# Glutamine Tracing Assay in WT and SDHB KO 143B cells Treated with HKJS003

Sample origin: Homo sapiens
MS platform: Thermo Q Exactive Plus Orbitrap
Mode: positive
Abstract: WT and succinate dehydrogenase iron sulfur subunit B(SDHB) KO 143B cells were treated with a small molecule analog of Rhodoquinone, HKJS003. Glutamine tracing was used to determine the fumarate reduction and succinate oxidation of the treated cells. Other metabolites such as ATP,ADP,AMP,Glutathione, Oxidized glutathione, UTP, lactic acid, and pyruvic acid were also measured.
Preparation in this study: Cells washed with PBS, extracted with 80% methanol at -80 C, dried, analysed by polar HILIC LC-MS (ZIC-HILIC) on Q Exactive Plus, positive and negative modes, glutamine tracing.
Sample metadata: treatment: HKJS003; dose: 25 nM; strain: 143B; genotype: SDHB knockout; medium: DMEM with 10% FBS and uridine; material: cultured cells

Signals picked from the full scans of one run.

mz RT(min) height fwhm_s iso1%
226.024 4.98 1.2e5 23 -
276.144 4.98 1.0e5 10 -
126.092 4.98 5.8e4 49 -
551.632 4.98 5.5e4 30 -
120.077 5.01 2.7e5 7 -
475.321 5.01 8.7e4 29 -
252.048 5.01 8.6e4 19 -
208.064 5.01 5.9e4 17 -
183.088 5.01 5.5e4 14 -
190.032 5.01 4.0e4 19 -
143.118 5.01 3.6e4 22 -
146.165 5.03 3.8e5 22 -
229.155 5.03 2.6e5 16 -
316.137 5.03 1.4e5 29 -
263.133 5.03 5.5e4 22 -
191.129 5.03 4.7e4 37 -
159.121 5.03 3.9e4 9 -
351.330 5.03 2.6e4 19 -
129.102 5.05 3.6e5 16 10
113.048 5.05 2.0e5 7 -
154.990 5.05 7.0e4 6 -
421.138 5.05 6.5e4 30 -
289.041 5.05 4.9e4 14 -
180.102 5.05 4.5e4 33 -
295.028 5.05 4.0e4 13 -
515.413 5.05 3.8e4 12 -
186.222 5.05 3.5e4 14 -
250.043 5.08 1.2e5 12 -
405.200 5.08 6.3e4 19 -
142.098 5.08 2.5e4 14 -
189.073 5.10 1.4e5 13 -
105.045 5.10 8.1e4 7 -
124.041 5.10 4.0e4 16 -
168.123 5.10 3.5e4 33 -
536.374 5.10 3.3e4 12 -
412.189 5.10 2.7e4 19 -
359.231 5.10 2.7e4 10 -
83.086 5.13 2.9e4 12 -
144.928 5.15 1.3e5 13 -
133.099 5.15 8.7e4 9 -
206.040 5.15 3.4e4 12 -
274.111 5.15 3.1e4 10 -
708.511 5.15 3.0e4 12 -
141.051 5.15 2.7e4 12 -
198.017 5.15 2.5e4 9 -
97.992 5.15 2.5e4 13 -
128.954 5.18 4.5e5 13 -
200.176 5.18 2.0e5 13 10
114.055 5.18 8.7e4 40 -
120.102 5.18 7.1e4 25 -
118.091 5.18 5.7e4 29 -
130.164 5.18 5.4e4 24 -
266.054 5.18 4.7e4 14 -
393.298 5.18 4.1e4 13 -
146.027 5.18 2.9e4 13 -
324.217 5.18 2.8e4 16 -
140.037 5.20 8.8e4 14 -
105.111 5.20 3.6e4 13 -
520.333 5.20 2.2e4 13 -
250.080 5.22 2.0e5 14 -
139.040 5.22 1.1e5 19 -
251.077 5.22 1.1e5 16 -
455.189 5.22 5.7e4 9 -
130.154 5.22 4.5e4 12 -
125.038 5.22 4.1e4 20 -
161.022 5.22 3.9e4 12 -
212.033 5.22 3.4e4 10 -
760.221 5.22 2.5e4 14 -
203.103 5.25 7.2e4 22 -
159.028 5.25 6.6e4 22 -
456.186 5.25 4.0e4 7 -
164.107 5.25 4.0e4 26 -
686.202 5.25 2.6e4 10 -
162.019 5.25 2.5e4 9 -
134.081 5.25 2.5e4 17 -
210.114 5.27 2.7e5 19 -
216.058 5.27 1.1e5 10 -
105.045 5.27 8.0e4 16 -
229.095 5.27 7.8e4 14 -
163.133 5.27 4.7e4 39 -
74.099 5.27 4.0e4 20 -
75.094 5.27 2.8e4 13 -
186.149 5.27 2.4e4 16 -
262.165 5.30 4.2e5 19 13
357.147 5.30 8.8e4 138 -
74.099 5.30 5.1e4 23 -
186.076 5.30 4.9e4 20 -
253.056 5.30 4.4e4 14 -
123.081 5.30 3.5e4 24 -
192.090 5.32 1.0e5 13 -
283.175 5.32 4.9e4 22 -
126.103 5.32 4.7e4 49 -
84.064 5.32 3.3e4 20 -
148.097 5.34 2.4e5 14 -
136.076 5.34 1.5e5 14 -
760.585 5.34 1.5e5 19 55
231.074 5.34 6.9e4 13 -
264.125 5.34 5.7e4 13 -
129.066 5.34 5.0e4 26 -
297.242 5.34 4.8e4 43 -
476.307 5.34 3.0e4 26 -
72.081 5.37 4.1e5 25 -
192.066 5.37 3.2e5 13 17
154.084 5.37 1.9e5 14 -
94.066 5.37 1.5e5 16 -
329.142 5.37 1.0e5 19 -
133.094 5.37 9.5e4 10 -
146.060 5.37 9.5e4 13 -
253.129 5.37 9.1e4 19 -
217.092 5.37 7.5e4 29 -
271.072 5.37 6.8e4 26 -
502.411 5.37 4.5e4 14 -
155.081 5.37 4.5e4 14 -
263.081 5.37 4.1e4 29 -
237.196 5.37 3.7e4 26 -
86.090 5.37 3.6e4 17 -
747.609 5.37 3.5e4 19 -
369.135 5.37 3.2e4 7 -
144.102 5.39 3.6e5 14 -
107.967 5.39 2.0e5 16 -
786.601 5.39 9.1e4 36 46
175.087 5.39 8.7e4 20 -
335.106 5.39 8.5e4 27 -
261.043 5.39 7.4e4 16 -
146.154 5.39 5.7e4 36 -
147.078 5.39 5.3e4 32 -
267.135 5.39 4.3e4 11 -
107.071 5.39 3.8e4 10 -
177.113 5.39 3.7e4 22 -
178.036 5.39 3.2e4 22 -
203.082 5.41 3.1e5 16 -
222.116 5.41 2.2e5 39 -
262.111 5.41 9.4e4 14 -
319.055 5.41 8.1e4 17 -
319.116 5.41 7.4e4 14 -
514.313 5.41 5.9e4 36 -
228.123 5.41 5.7e4 11 -
245.150 5.41 5.3e4 27 -
289.274 5.41 4.1e4 26 -
387.154 5.41 3.8e4 16 -
622.410 5.41 3.8e4 10 -
159.100 5.41 3.6e4 30 -
186.004 5.41 3.6e4 13 -
113.060 5.41 3.0e4 29 -
183.113 5.44 1.5e5 14 -
158.081 5.44 8.9e4 16 -
148.994 5.44 7.5e4 16 -
150.078 5.44 5.2e4 11 -
212.085 5.44 5.1e4 19 -
178.119 5.44 4.0e4 22 -
348.174 5.44 3.9e4 17 -
280.163 5.44 3.8e4 16 -
732.552 5.44 3.7e4 20 -
161.096 5.44 3.5e4 11 -
168.077 5.46 4.4e5 14 -
194.085 5.46 2.2e5 39 -
190.107 5.46 1.5e5 72 -
370.234 5.46 1.3e5 29 -
177.063 5.46 1.3e5 29 -
253.155 5.46 7.1e4 20 -
127.123 5.46 6.7e4 23 -
121.088 5.46 5.8e4 39 -
139.988 5.46 5.8e4 30 -
74.095 5.46 5.2e4 23 -
147.169 5.46 5.1e4 23 -
416.261 5.46 4.9e4 20 -
156.102 5.46 4.4e4 45 -
167.082 5.46 4.1e4 10 -
473.305 5.46 3.8e4 13 -
459.326 5.46 3.5e4 37 -
515.413 5.46 3.2e4 10 -
96.064 5.46 3.1e4 19 -
150.113 5.46 2.7e4 14 -
746.605 5.49 8.5e4 17 -
326.192 5.49 6.7e4 32 -
341.098 5.49 6.3e4 23 -
248.104 5.49 5.7e4 14 -
185.165 5.49 4.1e4 9 -
272.070 5.49 3.5e4 24 -
73.085 5.49 3.1e4 13 -
152.057 5.51 2.3e5 6 -
177.090 5.51 1.8e5 30 -
225.111 5.51 1.2e5 20 -
135.067 5.51 9.0e4 19 -
89.060 5.51 4.3e4 32 -
337.144 5.51 3.7e4 13 -
127.073 5.51 2.6e4 16 -
167.093 5.53 3.1e5 16 -
208.098 5.53 2.5e5 19 -
169.097 5.53 7.5e4 19 -
266.062 5.53 6.6e4 17 -
165.086 5.53 5.6e4 13 -
200.165 5.53 3.7e4 19 -
126.128 5.53 3.5e4 16 -
270.072 5.56 3.1e5 16 -
121.081 5.56 3.0e5 14 -
85.029 5.56 2.0e5 7 -
247.087 5.56 1.9e5 17 -
163.073 5.56 6.6e4 11 -
202.119 5.56 6.0e4 11 -
